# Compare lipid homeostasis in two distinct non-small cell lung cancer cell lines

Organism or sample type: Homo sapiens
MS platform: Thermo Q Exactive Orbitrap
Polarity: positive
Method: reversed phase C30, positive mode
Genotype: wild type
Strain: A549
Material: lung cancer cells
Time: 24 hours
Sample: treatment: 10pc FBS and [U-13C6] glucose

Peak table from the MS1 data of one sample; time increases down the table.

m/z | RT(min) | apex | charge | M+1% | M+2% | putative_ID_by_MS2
887.8342 | 23.53 | 1.7e6 | 1 | 59 | 98 |
903.8134 | 23.53 | 1.6e6 | 1 | 56 | - |
849.7747 | 23.53 | 1.5e6 | - | - | - |
900.8014 | 23.53 | 1.4e6 | - | - | - |
874.7866 | 23.55 | 2.0e6 | 1 | 66 | - |
796.7395 | 23.56 | 1.9e6 | 1 | 56 | 23 | TG 46:0, C49H94O6 [M+NH4]+
850.7818 | 23.56 | 1.6e6 | - | - | - |
981.8560 | 23.76 | 1.9e6 | 1 | 86 | - |
953.8280 | 23.78 | 5.0e6 | 1 | 76 | 80 |
965.8690 | 23.78 | 1.6e6 | 1 | 66 | - |
929.8253 | 23.82 | 2.6e6 | 1 | 65 | 57 |
939.8532 | 23.82 | 2.4e6 | 1 | 60 | - |
935.8417 | 23.82 | 2.0e6 | 1 | 65 | 90 |
927.8135 | 23.83 | 2.3e6 | 1 | 77 | - |
941.8641 | 23.83 | 1.6e6 | 1 | 52 | 60 |
926.8179 | 24.02 | 1.5e6 | 1 | 62 | - |
930.8435 | 24.06 | 1.4e6 | - | - | - |
905.8280 | 24.08 | 7.7e6 | 1 | 67 | - |
902.8170 | 24.08 | 4.4e6 | 1 | 72 | - | TG 54:3, C57H104O6 [M+NH4]+
933.8564 | 24.08 | 2.6e6 | 1 | 61 | 45 |
931.8434 | 24.08 | 1.4e6 | 1 | 76 | - |
913.8585 | 24.09 | 2.1e6 | 1 | 91 | - |
911.8521 | 24.09 | 1.5e6 | - | - | - |
879.8120 | 24.11 | 1.2e7 | 1 | 62 | - |
876.8018 | 24.11 | 7.3e6 | 1 | 63 | - | TG 52:2, C55H102O6 [M+NH4]+
907.8381 | 24.11 | 6.0e6 | 1 | 51 | 36 |
904.8283 | 24.11 | 3.2e6 | - | - | - |
915.8655 | 24.11 | 2.8e6 | 1 | 58 | 84 |
919.8817 | 24.12 | 1.8e6 | 1 | 58 | - |
887.8394 | 24.15 | 6.4e6 | 1 | 75 | 104 |
886.8362 | 24.15 | 4.2e6 | - | - | - |
881.8199 | 24.16 | 6.2e6 | 1 | 58 | 50 |
891.8540 | 24.16 | 5.6e6 | 1 | 63 | 71 |
885.8329 | 24.16 | 4.2e6 | - | - | - |
878.8108 | 24.16 | 3.6e6 | - | - | - |
884.8295 | 24.16 | 3.3e6 | - | - | - |
863.8297 | 24.18 | 8.1e6 | 1 | 69 | 77 |
853.7961 | 24.18 | 8.0e6 | 1 | 63 | 44 |
861.8230 | 24.18 | 7.1e6 | 1 | 80 | - |
859.8162 | 24.18 | 5.3e6 | - | - | - |
867.8437 | 24.18 | 5.1e6 | 1 | 68 | 91 |
850.7860 | 24.18 | 5.1e6 | 1 | 71 | - |
860.8195 | 24.18 | 4.7e6 | - | - | - |
873.8638 | 24.18 | 4.3e6 | 1 | 59 | 69 |
858.8128 | 24.18 | 4.1e6 | - | - | - |
871.8570 | 24.18 | 3.9e6 | 1 | 79 | - |
857.8096 | 24.18 | 3.6e6 | - | - | - |
895.8697 | 24.18 | 2.7e6 | 1 | 84 | 88 |
899.8835 | 24.18 | 2.3e6 | 1 | 57 | 70 |
877.8773 | 24.18 | 1.8e6 | 1 | 66 | 77 |
824.7701 | 24.26 | 2.2e6 | 1 | 58 | 26 |
845.8409 | 24.26 | 1.7e6 | 1 | 53 | 85 |
837.8137 | 24.26 | 1.5e6 | 1 | 69 | 91 |
369.3513 | 24.43 | 3.6e6 | 1 | 28 | - |
714.6182 | 24.43 | 2.9e6 | 1 | 45 | - |
762.6703 | 24.50 | 2.0e6 | - | - | - |
540.3321 | 24.62 | 2.2e6 | - | - | - |
933.8597 | 24.77 | 2.0e6 | 1 | 67 | - |
935.8699 | 24.79 | 2.8e6 | 1 | 77 | 70 |
913.8649 | 24.79 | 2.1e6 | - | - | - |
932.8593 | 24.79 | 1.4e6 | - | - | - |
907.8435 | 24.82 | 7.8e6 | 1 | 64 | 67 |
904.8330 | 24.83 | 3.2e6 | 1 | 70 | 70 | TG 54:2, C57H106O6 [M+NH4]+
915.8718 | 24.83 | 2.9e6 | 1 | 78 | - |
369.3509 | 24.83 | 2.0e6 | 1 | 37 | - |
914.8686 | 24.83 | 1.9e6 | - | - | - |
917.8789 | 24.85 | 3.2e6 | 1 | 76 | 106 |
921.8949 | 24.86 | 2.2e6 | 1 | 63 | - |
920.8901 | 24.87 | 2.1e6 | - | - | - |
881.8277 | 24.90 | 7.3e6 | 1 | 67 | 67 |
891.8611 | 24.90 | 6.8e6 | 1 | 65 | 81 |
889.8545 | 24.90 | 5.5e6 | 1 | 81 | - |
887.8479 | 24.90 | 4.4e6 | 1 | 87 | - |
895.8752 | 24.90 | 4.4e6 | 1 | 56 | 71 |
878.8174 | 24.90 | 3.8e6 | 1 | 63 | 51 | TG 52:1, C55H104O6 [M+NH4]+
886.8447 | 24.90 | 3.1e6 | - | - | - |
899.8887 | 24.90 | 2.7e6 | 1 | 70 | 99 |
903.9035 | 24.90 | 2.4e6 | 1 | 55 | 66 |
885.8414 | 24.92 | 2.9e6 | - | - | - |
923.9028 | 24.92 | 1.5e6 | - | - | - |
869.8591 | 24.96 | 1.7e6 | 1 | 80 | - |
865.8449 | 24.97 | 2.3e6 | 1 | 65 | 81 |
863.8382 | 24.97 | 2.1e6 | 1 | 79 | - |
875.8791 | 24.97 | 1.9e6 | 1 | 68 | 88 |
871.8656 | 24.97 | 1.9e6 | 1 | 63 | 98 |
852.8010 | 24.97 | 1.7e6 | 1 | 57 | 25 |
855.8113 | 24.97 | 1.7e6 | 1 | 56 | 58 |
371.0540 | 25.20 | 2.9e6 | - | - | - |
369.3513 | 25.39 | 3.0e6 | 1 | 29 | - |
947.9141 | 25.56 | 1.8e6 | 1 | 75 | 58 |
935.8750 | 25.56 | 1.5e6 | - | - | - |
937.8829 | 25.57 | 1.9e6 | 1 | 71 | 66 |
909.8590 | 25.62 | 2.5e6 | 1 | 65 | 81 |
921.8997 | 25.62 | 1.8e6 | 1 | 68 | 81 |
917.8858 | 25.62 | 1.6e6 | 1 | 86 | 104 |
880.8329 | 25.73 | 2.0e6 | 1 | 58 | 27 |
369.3513 | 26.21 | 1.8e7 | 1 | 28 | 5 |
464.3733 | 26.21 | 3.3e6 | - | - | - |
965.9132 | 26.21 | 1.8e6 | 1 | 46 | 37 |
369.3512 | 26.44 | 9.5e6 | 1 | 28 | 4 |
908.8642 | 26.46 | 2.1e6 | 1 | 58 | 23 | TG 54:0, C57H110O6 [M+NH4]+
682.6540 | 27.65 | 5.8e7 | - | - | - |
684.6125 | 27.65 | 5.4e6 | - | - | - |
667.6612 | 27.65 | 4.1e6 | - | - | - |
684.6603 | 27.65 | 2.0e6 | - | - | - |
702.6455 | 27.99 | 5.2e6 | - | - | - |
658.5966 | 28.20 | 9.4e6 | - | - | - |
718.6172 | 28.20 | 3.0e6 | - | - | - |
733.6642 | 28.21 | 2.3e6 | - | - | - |
709.6809 | 28.21 | 1.7e6 | - | - | - |
637.6242 | 28.34 | 5.4e6 | - | - | - | C40H81N2O3+
639.5815 | 28.34 | 1.4e6 | - | - | - |
665.5965 | 28.36 | 4.4e6 | - | - | - |
732.6606 | 28.40 | 4.4e6 | - | - | - |
702.6448 | 28.64 | 5.2e6 | - | - | - |
688.6341 | 28.81 | 3.5e6 | - | - | - |
701.6189 | 28.82 | 2.4e8 | 1 | 48 | - |
685.6241 | 28.82 | 1.4e8 | - | - | - | C44H81N2O3+
657.5930 | 28.82 | 2.1e7 | - | - | - | C42H77N2O3+
667.6130 | 28.82 | 7.8e6 | - | - | - |
717.6139 | 28.82 | 6.1e6 | - | - | - |
713.6547 | 28.82 | 5.8e6 | - | - | - | C46H85N2O3+
370.2010 | 28.82 | 2.6e6 | - | - | - | C22H28NO4+
700.6068 | 28.82 | 2.2e6 | - | - | - |
985.8814 | 28.84 | 7.6e6 | - | - | - |
703.6255 | 28.87 | 3.4e7 | - | - | - |
666.5996 | 28.89 | 2.3e6 | - | - | - |
984.8783 | 28.96 | 2.0e7 | - | - | - |
683.6095 | 28.96 | 1.1e7 | - | - | - |
716.6661 | 28.96 | 4.9e6 | - | - | - |
730.6553 | 29.70 | 1.9e6 | - | - | - |
361.2218 | 29.98 | 3.4e6 | - | - | - | Tributyl citrate, C18H32O7 [M+H]+
209.2011 | 30.00 | 1.4e6 | - | - | - |
714.6575 | 30.06 | 3.0e6 | - | - | - |
354.2847 | 30.07 | 2.0e6 | - | - | - | C17H40NO6+
702.6449 | 30.49 | 5.3e6 | - | - | - |
638.6275 | 30.49 | 2.4e6 | - | - | - |
239.2480 | 30.55 | 1.8e6 | - | - | - |
512.3007 | 30.86 | 2.0e6 | - | - | - |
702.6448 | 30.89 | 4.9e6 | - | - | - |
969.8865 | 31.07 | 2.4e6 | - | - | - |
725.6879 | 31.07 | 1.9e6 | - | - | - |
419.3153 | 31.15 | 5.7e6 | - | - | - | C26H43O4+
681.6508 | 31.27 | 1.2e8 | - | - | - | C42H85N2O4+
686.6275 | 31.27 | 6.6e7 | 1 | 25 | - |
683.6566 | 31.27 | 1.4e7 | - | - | - |
729.6500 | 31.27 | 5.1e6 | - | - | - |
668.6161 | 31.27 | 4.3e6 | - | - | - |
986.8843 | 31.27 | 2.0e6 | - | - | - |
659.6000 | 31.29 | 2.4e6 | - | - | - |
717.6682 | 31.50 | 2.6e6 | - | - | - |
702.6451 | 31.88 | 4.4e6 | - | - | - |
338.3414 | 32.01 | 2.1e6 | - | - | - | C22H44NO+
761.6966 | 32.02 | 4.7e6 | - | - | - |
253.0778 | 32.22 | 2.2e6 | - | - | - |
742.6822 | 32.31 | 2.4e6 | - | - | - |
403.2324 | 32.36 | 2.4e6 | - | - | - |
237.0828 | 32.49 | 2.4e7 | 1 | 10 | - |
760.6938 | 32.50 | 8.0e6 | - | - | - |
745.6574 | 32.50 | 5.9e6 | - | - | - |
704.6290 | 32.50 | 5.5e6 | - | - | - |
745.7007 | 32.50 | 3.4e6 | - | - | - |
759.6735 | 32.50 | 2.3e6 | - | - | - |
743.6820 | 32.50 | 2.2e6 | - | - | - |
702.6451 | 32.52 | 5.6e6 | - | - | - |
384.3258 | 32.52 | 1.8e6 | - | - | - |
663.6402 | 32.76 | 2.2e6 | - | - | - |
420.3187 | 32.83 | 1.7e6 | - | - | - |
744.6977 | 32.86 | 6.6e6 | - | - | - |
723.6020 | 33.40 | 9.1e6 | - | - | - |
724.6053 | 34.04 | 4.5e6 | - | - | - |
774.7081 | 34.04 | 3.5e6 | 1 | 55 | - |
707.6057 | 34.04 | 2.5e6 | - | - | - |
406.2797 | 34.27 | 5.6e6 | - | - | - | C20H40NO7+
746.6768 | 34.60 | 7.8e7 | 1 | 51 | 14 |
702.6477 | 34.60 | 6.4e6 | - | - | - |
739.5737 | 34.60 | 5.6e6 | 1 | 49 | - |
448.2903 | 34.60 | 3.1e6 | - | - | - |
744.6621 | 34.60 | 1.4e6 | - | - | - |
